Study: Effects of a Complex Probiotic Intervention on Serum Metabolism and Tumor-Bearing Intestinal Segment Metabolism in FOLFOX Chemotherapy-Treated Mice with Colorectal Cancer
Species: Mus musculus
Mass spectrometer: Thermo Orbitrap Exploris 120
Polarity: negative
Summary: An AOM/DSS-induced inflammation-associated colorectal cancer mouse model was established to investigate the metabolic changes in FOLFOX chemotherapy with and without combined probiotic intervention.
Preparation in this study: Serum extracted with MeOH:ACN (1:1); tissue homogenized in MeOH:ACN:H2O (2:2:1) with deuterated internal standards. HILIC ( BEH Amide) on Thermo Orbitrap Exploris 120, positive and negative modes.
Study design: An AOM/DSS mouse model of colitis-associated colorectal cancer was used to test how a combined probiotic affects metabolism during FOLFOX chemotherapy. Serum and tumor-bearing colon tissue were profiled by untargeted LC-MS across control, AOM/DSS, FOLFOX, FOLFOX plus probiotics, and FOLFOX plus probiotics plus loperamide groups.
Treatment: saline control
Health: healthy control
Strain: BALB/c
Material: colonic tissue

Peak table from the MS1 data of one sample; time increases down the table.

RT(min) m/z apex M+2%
3.03 854.736 5.3e5 -
3.03 1178.684 5.0e5 -
3.03 534.881 5.0e5 -
3.03 532.922 5.0e5 -
3.03 689.807 4.3e5 -
3.03 494.954 4.2e5 37
3.03 1038.779 4.2e5 -
3.03 902.729 3.8e5 -
3.03 1003.199 3.6e5 -
3.03 1052.188 3.4e5 61
3.03 954.209 3.4e5 -
3.03 637.819 2.9e5 -
3.03 933.248 2.8e5 -
3.03 886.249 2.6e5 -
3.03 834.275 2.6e5 -
3.03 377.208 2.5e5 -
3.03 401.208 2.5e5 -
3.03 1031.723 2.4e5 -
3.03 144.973 2.4e5 -
3.03 630.899 2.4e5 -
3.03 160.992 2.4e5 -
3.03 592.931 2.2e5 -
3.03 510.932 2.1e5 -
3.03 789.751 2.1e5 -
3.03 1169.637 2.0e5 -
3.03 132.946 2.0e5 -
3.03 381.239 1.8e5 -
3.03 158.980 1.7e5 -
3.03 340.926 1.7e5 -
3.03 240.951 1.6e5 -
3.03 665.802 1.5e5 -
3.03 212.957 1.4e5 -
3.04 552.894 1.7e6 -
3.04 736.792 1.5e6 -
3.04 604.863 1.4e6 53
3.04 737.787 1.3e6 -
3.04 834.769 1.2e6 -
3.04 1078.714 1.1e6 99
3.04 735.796 1.1e6 -
3.04 452.899 1.1e6 -
3.04 835.764 1.1e6 -
3.04 356.939 1.0e6 -
3.04 953.709 8.7e5 -
3.04 952.713 8.0e5 -
3.04 787.774 8.0e5 -
3.04 886.746 7.7e5 -
3.04 748.850 7.0e5 -
3.04 904.721 6.9e5 -
3.04 903.726 6.9e5 -
3.04 71.875 6.8e5 -
3.04 1051.685 6.6e5 54
3.04 836.757 6.3e5 34
3.04 552.873 6.0e5 -
3.04 885.745 6.0e5 -
3.04 786.282 5.8e5 40
3.04 737.294 5.7e5 -
3.04 1099.682 5.5e5 66
3.04 1120.644 5.1e5 58
3.04 1000.707 4.4e5 -
3.04 835.269 4.3e5 -
3.04 736.298 4.1e5 -
3.04 1119.648 3.8e5 -
3.04 904.225 3.6e5 58
3.04 1176.691 3.6e5 -
3.04 97.978 3.6e5 -
3.04 688.305 3.5e5 -
3.04 934.733 3.5e5 -
3.04 510.882 3.2e5 -
3.04 953.214 3.1e5 -
3.04 454.897 3.0e5 -
3.04 379.224 2.9e5 -
3.04 1180.673 2.9e5 -
3.04 1051.193 2.8e5 -
3.04 632.857 2.8e5 -
3.04 438.902 2.7e5 -
3.04 353.207 2.7e5 -
3.04 1118.649 2.5e5 -
3.04 715.790 2.5e5 -
3.04 1102.168 2.4e5 -
3.04 985.714 2.3e5 -
3.04 76.312 2.3e5 -
3.04 412.905 2.2e5 -
3.04 687.309 2.2e5 -
3.04 804.752 2.0e5 -
3.04 536.880 1.9e5 -
3.04 87.199 1.7e5 -
3.04 608.908 1.6e5 -
3.04 672.792 1.6e5 -
3.05 738.779 6.0e5 -
3.05 855.730 5.5e5 -
3.05 805.749 4.5e5 -
3.05 1082.691 4.3e5 -
3.05 837.259 2.8e5 -
3.05 453.895 2.7e5 -
3.05 840.752 2.6e5 -
3.05 853.741 2.5e5 -
3.05 1140.611 2.4e5 -
3.05 855.238 2.3e5 84
3.05 1071.651 2.3e5 -
3.05 1084.686 2.2e5 -
3.05 742.775 2.2e5 -
3.05 1121.148 2.2e5 -
3.05 592.830 2.0e5 -
3.05 652.849 2.0e5 -
3.05 956.195 1.9e5 -
3.05 1020.676 1.8e5 -
3.05 171.006 1.8e5 -
3.05 534.921 1.6e5 -
3.06 219.098 1.1e6 -
3.06 550.875 1.1e6 -
3.06 253.129 9.2e5 -
3.06 806.741 5.8e5 -
3.06 757.753 4.1e5 -
3.06 708.765 3.7e5 -
3.06 756.761 3.7e5 -
3.06 202.938 3.6e5 -
3.06 706.775 3.1e5 -
3.06 755.764 3.1e5 -
3.06 170.969 3.0e5 -
3.06 1022.664 2.9e5 72
3.06 986.691 2.8e5 -
3.06 857.714 2.6e5 -
3.06 1005.672 2.5e5 -
3.06 807.245 2.5e5 -
3.06 639.809 2.3e5 -
3.06 638.813 2.1e5 -
3.06 1055.656 2.1e5 -
3.06 391.151 2.0e5 -
3.06 1073.644 2.0e5 -
3.06 1153.626 1.9e5 -
3.06 922.697 1.8e5 -
3.06 666.802 1.7e5 -
3.06 907.201 1.7e5 -
3.06 757.262 1.4e5 -
3.06 875.697 1.4e5 -
3.07 648.850 1.3e6 72
3.07 87.008 1.3e6 -
3.07 119.016 6.5e5 -
3.07 179.038 6.4e5 -
3.07 707.771 4.3e5 -
3.07 689.783 4.0e5 -
3.07 137.996 3.8e5 -
3.07 690.783 3.6e5 -
3.07 242.043 3.5e5 -
3.07 658.782 3.4e5 -
3.07 190.035 3.3e5 -
3.07 758.745 3.2e5 -
3.07 352.211 2.9e5 -
3.07 159.029 2.6e5 -
3.07 657.787 2.5e5 -
3.07 112.988 2.3e5 -
3.07 824.721 2.2e5 -
3.07 173.056 2.1e5 -
3.07 924.684 2.1e5 -
3.07 142.998 1.8e5 -
3.07 1104.643 1.5e5 -
3.07 808.234 1.4e5 -
3.08 134.047 2.6e5 -
3.08 147.946 2.2e5 -
3.08 1026.625 1.7e5 -
3.08 200.032 1.6e5 -
3.09 75.008 7.8e5 -
3.09 102.056 6.1e5 -
3.09 159.077 4.6e5 -
3.09 644.798 3.0e5 -
3.09 710.742 1.6e5 -
3.09 790.735 1.6e5 -
3.09 928.648 1.5e5 -
3.10 155.020 9.4e5 -
3.10 189.087 5.8e5 -
3.10 726.744 2.9e5 -
3.10 610.783 1.9e5 -
3.10 730.711 1.8e5 -
3.10 609.792 1.6e5 -
3.10 630.766 1.4e5 -
3.11 158.970 8.5e5 -
3.11 114.980 5.4e5 -
3.11 628.767 4.3e5 -
3.11 154.036 4.1e5 -
3.11 112.985 2.6e5 -
3.11 117.019 2.5e5 -
3.11 160.949 2.0e5 -
3.11 828.684 1.7e5 -
3.11 729.720 1.5e5 -
3.11 646.798 1.5e5 -
3.11 116.959 1.5e5 -
3.11 830.668 1.5e5 -
3.11 133.014 1.4e5 -
3.11 105.019 1.4e5 -
3.11 592.789 1.4e5 -
3.11 661.756 1.4e5 -
3.13 448.845 1.1e6 40
3.13 135.029 6.4e5 -
3.13 492.834 5.6e5 -
3.13 530.790 5.1e5 35
3.13 546.822 5.0e5 48
3.13 590.810 4.7e5 -
3.13 123.902 3.7e5 -
3.13 631.742 1.5e5 -
3.14 252.892 1.1e6 -
3.14 394.858 4.4e5 -
3.14 201.113 3.1e5 -
3.14 728.726 2.3e5 -
3.14 494.833 2.2e5 -
3.14 181.014 2.2e5 -
3.14 592.811 2.1e5 -
3.14 125.900 1.8e5 -
3.14 156.005 1.6e5 -
3.15 334.837 1.4e6 28
3.15 236.860 1.3e6 22
3.15 432.814 8.8e5 32
3.15 171.066 7.6e5 -
3.15 296.882 3.7e5 -
3.15 630.747 2.0e5 -
3.15 292.827 1.8e5 -
3.15 532.769 1.5e5 -
3.15 396.856 1.5e5 -
3.15 434.793 1.4e5 -
3.16 167.020 1.1e6 -
3.16 175.072 7.1e5 -
3.17 292.060 3.4e5 -
3.17 254.890 2.4e5 -
3.17 591.808 2.3e5 -
3.17 211.001 2.2e5 -
3.17 215.103 1.6e5 -
3.18 227.067 7.1e5 -
3.18 493.830 2.9e5 -
3.18 161.944 2.0e5 -
3.18 350.108 1.8e5 -
3.19 301.165 1.2e6 -
3.19 228.027 8.3e5 -
3.19 353.843 2.6e5 -
3.19 242.043 2.5e5 -
3.19 670.835 1.7e5 -
3.19 117.954 1.7e5 -
3.19 451.820 1.4e5 -
3.21 196.001 7.0e5 -
3.21 395.853 2.9e5 -
3.21 572.858 2.7e5 31
3.21 297.876 1.4e5 -
3.22 205.082 1.5e6 -
3.22 515.101 9.4e5 -
3.22 165.040 3.1e5 -
3.22 135.023 2.0e5 -
3.23 185.093 6.4e5 -
3.23 217.107 1.8e5 -
3.23 530.847 1.5e5 -
3.24 162.939 9.4e5 -
3.24 278.928 5.7e5 -
3.24 136.964 5.6e5 -
3.24 376.905 5.1e5 -
3.24 334.894 4.1e5 -
3.24 474.882 3.4e5 29
3.24 163.024 2.6e5 -
3.24 236.918 2.5e5 -
3.24 432.871 2.4e5 -
3.24 318.863 2.1e5 -
3.24 182.031 1.9e5 -
3.24 392.936 1.8e5 -
3.24 490.913 1.8e5 -
3.24 416.840 1.6e5 -
3.25 294.028 3.8e5 -
3.26 145.061 1.7e6 -
3.26 128.035 9.8e5 -
3.26 199.035 8.4e5 -
3.28 254.014 1.1e6 -
3.28 305.044 7.1e5 -
3.28 306.039 6.8e5 -
3.28 191.019 6.2e5 -
3.28 293.175 5.5e5 -
3.28 378.103 5.0e5 -
3.28 331.054 4.9e5 -
3.28 110.008 4.5e5 -
3.28 165.019 3.8e5 -
3.28 103.003 3.2e5 -
3.28 236.004 3.1e5 -
3.28 462.091 2.7e5 -
3.28 135.970 2.4e5 -
3.28 360.931 2.1e5 -
3.28 504.085 1.9e5 -
3.28 230.038 1.8e5 -
3.28 290.087 1.6e5 -
3.28 253.030 1.6e5 -
3.28 151.026 1.5e5 -
3.28 241.046 1.4e5 -
3.29 175.072 1.6e6 -
3.29 130.050 1.2e6 -
3.29 262.954 4.4e5 -
3.29 360.988 4.1e5 -
3.29 442.990 4.0e5 -
3.29 299.028 1.5e5 -
3.30 456.043 1.0e6 -
3.30 101.980 3.3e5 -
3.31 680.955 1.7e6 -
3.31 374.040 1.0e6 -
3.31 604.017 1.0e6 -
3.31 686.020 9.4e5 -
3.31 594.987 8.5e5 -
3.31 173.017 7.5e5 -
3.31 199.069 7.2e5 -
3.31 733.937 4.6e5 -
3.31 884.953 4.2e5 -
3.31 607.469 3.4e5 -
3.31 950.925 3.2e5 -
3.32 627.973 1.8e6 -
3.32 903.002 1.6e6 -
3.32 844.960 1.5e6 -
3.32 591.022 1.5e6 -
3.32 762.958 1.5e6 -
3.32 614.983 1.5e6 -
3.32 580.056 1.4e6 -
3.32 586.971 1.4e6 -
3.32 373.009 1.4e6 -
3.32 709.976 1.3e6 -
3.32 668.975 1.3e6 -
3.32 696.987 1.1e6 -
3.32 697.994 1.1e6 -
3.32 402.998 1.1e6 -
3.32 926.963 8.8e5 -
3.32 750.978 8.7e5 -
3.32 791.980 8.7e5 -
3.32 985.005 8.4e5 -
3.32 291.006 7.9e5 -
3.32 721.956 7.6e5 -
3.32 455.012 7.6e5 -
3.32 647.970 7.4e5 -
3.32 778.990 7.1e5 -
3.32 1008.966 6.9e5 -
3.32 485.001 6.8e5 -
3.32 553.985 6.5e5 -
3.32 688.971 6.5e5 -
3.32 533.988 6.4e5 -
3.32 635.990 5.9e5 -
3.32 628.474 5.5e5 -
3.32 657.495 5.2e5 -
3.32 860.992 4.9e5 -
3.32 587.473 4.9e5 -
3.32 171.027 4.8e5 -
3.32 832.981 4.7e5 -
3.32 389.999 4.4e5 -
3.32 710.477 4.4e5 -
3.32 553.008 4.3e5 -
3.32 320.995 4.2e5 -
3.32 897.944 4.2e5 -
3.32 616.493 4.1e5 -
3.32 698.497 4.0e5 -
3.32 774.938 4.0e5 -
3.32 567.003 3.8e5 -
3.32 856.941 3.7e5 -
3.32 751.479 3.7e5 -
3.32 966.956 3.6e5 -
3.32 209.003 3.6e5 -
3.32 815.939 3.5e5 -
3.32 73.000 3.4e5 -
3.32 116.972 3.4e5 -
3.32 155.032 3.2e5 -
3.32 649.006 3.2e5 -
3.32 741.953 3.2e5 -
3.32 575.492 3.1e5 -
3.32 82.004 3.0e5 -
3.32 512.984 2.9e5 -
3.32 640.455 2.8e5 -
3.32 673.026 2.8e5 -
3.32 904.983 2.7e5 -
3.32 676.991 2.6e5 -
3.32 822.977 2.5e5 -
3.32 681.456 2.5e5 -
3.32 740.974 2.5e5 -
3.32 804.462 2.4e5 -
3.32 804.954 2.2e5 -
3.32 689.473 2.1e5 -
3.32 763.459 2.0e5 -
3.32 1032.930 1.9e5 -
3.32 127.996 1.6e5 -
3.32 857.933 1.4e5 -
3.33 447.117 1.9e6 -
3.33 810.044 1.7e6 -
3.33 562.057 1.6e6 -
3.33 564.036 1.3e6 -
3.33 234.046 1.3e6 -
3.33 892.047 1.1e6 -
3.33 704.499 1.0e6 -
3.33 229.079 8.3e5 -
3.33 663.497 8.1e5 -
3.33 622.495 7.5e5 -
3.33 786.501 7.3e5 -
3.33 745.499 7.1e5 -
3.33 644.059 6.5e5 -
3.33 246.108 5.8e5 -
3.33 633.487 5.7e5 -
3.33 839.482 5.6e5 -
3.33 798.482 5.5e5 -
3.33 834.006 5.4e5 -
3.33 621.506 5.2e5 -
3.33 998.010 5.1e5 -
3.33 716.479 5.1e5 -
3.33 916.008 4.6e5 -
3.33 750.024 4.5e5 -
3.33 580.505 4.3e5 -
3.33 715.490 3.9e5 -
